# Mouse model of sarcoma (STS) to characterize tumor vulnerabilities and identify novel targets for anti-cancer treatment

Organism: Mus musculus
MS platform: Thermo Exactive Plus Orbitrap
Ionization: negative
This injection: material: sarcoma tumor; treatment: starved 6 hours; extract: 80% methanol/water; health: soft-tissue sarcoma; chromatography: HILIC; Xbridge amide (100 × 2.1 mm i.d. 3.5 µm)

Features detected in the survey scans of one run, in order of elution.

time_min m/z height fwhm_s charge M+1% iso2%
1.41 115.076 1.2e5 6 - - -
1.41 146.025 3.4e4 20 - - -
1.41 85.030 2.9e4 22 - - -
1.41 126.031 1.5e4 20 - - -
1.41 113.055 7.2e3 9 - - -
1.45 379.156 5.0e4 11 1 18 -
1.45 204.981 4.3e4 9 - - -
1.45 335.059 3.7e4 9 - - -
1.48 489.277 1.9e5 7 1 25 -
1.48 87.045 1.8e5 56 - - -
1.48 315.137 1.5e5 8 1 18 -
1.48 485.282 1.1e5 7 1 35 -
1.48 279.034 9.3e4 8 - - -
1.48 249.077 7.4e4 8 - - -
1.48 107.050 4.2e4 8 - - -
1.48 659.343 3.8e4 8 - - -
1.48 473.283 3.5e4 9 - - -
1.48 497.167 3.4e4 10 - - -
1.48 253.089 3.2e4 10 - - -
1.48 211.042 2.5e4 8 - - -
1.48 304.229 2.3e4 19 - - -
1.48 423.161 1.4e4 8 - - -
1.48 213.016 1.3e4 11 - - -
1.50 623.347 2.9e5 7 1 37 -
1.50 241.072 2.2e5 8 2 22 -
1.50 81.298 1.8e5 7 - - -
1.50 665.393 1.8e5 7 1 43 -
1.50 77.794 1.7e5 8 - - -
1.50 367.232 1.5e5 8 1 26 -
1.50 197.026 1.2e5 8 - - -
1.50 79.956 1.2e5 10 - - -
1.50 609.332 9.3e4 7 1 34 -
1.50 84.802 7.7e4 7 - - -
1.50 381.247 6.0e4 7 - - -
1.50 327.164 5.7e4 8 - - -
1.50 255.088 5.5e4 10 2 24 -
1.50 79.517 3.8e4 6 - - -
1.50 355.195 3.0e4 7 - - -
1.50 425.110 3.0e4 6 - - -
1.50 307.195 2.8e4 7 - - -
1.50 81.548 2.5e4 6 - - -
1.50 247.072 2.2e4 8 - - -
1.50 155.987 1.9e4 6 - - -
1.50 351.200 1.7e4 7 - - -
1.50 225.058 1.7e4 10 - - -
1.50 303.106 1.3e4 6 - - -
1.52 93.035 2.6e5 10 1 4 -
1.52 465.305 1.9e5 7 1 27 -
1.52 407.187 1.6e5 10 1 25 -
1.52 393.172 1.6e5 10 1 20 -
1.52 115.076 1.4e5 10 - - -
1.52 281.122 1.4e5 8 - - -
1.52 173.991 9.2e4 8 - - -
1.52 421.203 7.7e4 8 - - -
1.52 341.180 7.3e4 10 - - -
1.52 275.169 6.2e4 7 - - -
1.52 501.313 6.0e4 7 - - -
1.52 74.290 5.9e4 8 - - -
1.52 239.073 5.6e4 7 - - -
1.52 289.091 5.5e4 7 - - -
1.52 269.122 5.5e4 8 - - -
1.52 79.957 5.4e4 8 - - -
1.52 251.129 5.3e4 10 - - -
1.52 321.153 4.8e4 7 - - -
1.52 673.360 4.8e4 6 - - -
1.52 397.197 4.7e4 6 - - -
1.52 153.019 4.4e4 8 - - -
1.52 234.064 4.3e4 10 - - -
1.52 417.211 3.6e4 6 - - -
1.52 335.169 3.3e4 6 - - -
1.52 78.045 3.3e4 7 - - -
1.52 267.106 3.2e4 7 - - -
1.52 188.006 2.9e4 8 - - -
1.52 213.001 2.3e4 10 - - -
1.52 463.287 1.5e4 7 - - -
1.52 269.085 1.4e4 8 - - -
1.52 409.146 1.4e4 8 - - -
1.52 255.106 1.2e4 8 - - -
1.52 275.075 1.2e4 7 - - -
1.55 291.125 3.3e5 9 2 36 -
1.55 213.964 2.3e5 10 - - -
1.55 583.257 1.0e5 9 1 31 -
1.55 325.210 8.7e4 11 - - -
1.55 249.153 7.5e4 9 - - -
1.55 386.237 5.8e4 7 - - -
1.55 178.880 5.6e4 10 - - -
1.55 162.903 4.6e4 10 - - -
1.55 291.164 4.6e4 7 - - -
1.55 307.138 3.4e4 8 - - -
1.55 195.015 3.3e4 10 - - -
1.55 236.096 2.8e4 7 - - -
1.55 188.002 2.4e4 7 - - -
1.55 215.010 2.4e4 20 - - -
1.55 121.066 8.0e3 10 - - -
1.57 293.180 1.6e5 13 1 15 6
1.57 390.269 1.2e5 6 - - -
1.57 388.253 9.6e4 7 - - -
1.57 321.211 8.6e4 7 - - -
1.57 344.154 8.4e4 7 - - -
1.57 865.508 6.2e4 9 1 48 -
